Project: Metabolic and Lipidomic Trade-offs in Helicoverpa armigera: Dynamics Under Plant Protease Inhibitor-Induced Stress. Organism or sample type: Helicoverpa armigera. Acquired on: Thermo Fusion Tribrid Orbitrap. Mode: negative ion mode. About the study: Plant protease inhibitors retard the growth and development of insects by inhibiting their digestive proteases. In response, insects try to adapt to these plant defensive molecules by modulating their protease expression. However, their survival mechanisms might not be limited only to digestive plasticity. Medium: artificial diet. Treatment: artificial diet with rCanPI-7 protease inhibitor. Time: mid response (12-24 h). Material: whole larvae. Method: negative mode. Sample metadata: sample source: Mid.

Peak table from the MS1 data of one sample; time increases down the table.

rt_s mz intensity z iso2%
806 782.688 3.6e4 1 -
806 648.853 3.2e4 - -
806 523.089 2.2e4 - -
806 236.105 2.1e4 - -
806 917.657 1.7e4 1 -
806 522.914 1.6e4 - -
806 514.893 1.5e4 - -
806 739.641 1.4e4 - -
806 985.643 1.3e4 1 -
806 669.568 1.2e4 - -
808 716.840 2.3e4 - -
808 872.640 2.2e4 - -
808 657.888 2.1e4 1 -
808 604.872 2.0e4 - -
808 672.859 1.6e4 - -
808 582.881 1.4e4 - -
808 851.618 1.0e4 - -
810 491.359 1.6e4 - -
810 446.906 1.6e4 - -
810 325.184 1.4e4 - -
810 779.599 9.6e3 - -
810 772.659 9.4e3 - -
812 756.673 4.8e4 1 15
812 682.636 3.9e4 1 -
812 752.678 1.7e4 1 -
812 784.828 1.6e4 - -
812 810.638 1.1e4 - -
813 819.660 5.6e4 1 12
813 724.646 3.3e4 1 -
813 726.662 2.5e4 1 -
813 861.670 1.6e4 1 -
813 746.644 1.3e4 1 -
813 740.847 1.2e4 - -
813 458.868 1.2e4 - -
815 694.636 8.1e4 1 -
815 704.815 3.7e4 - -
815 860.847 3.6e4 - -
815 928.835 1.8e4 - -
815 388.118 1.7e4 - -
815 269.139 1.0e4 - -
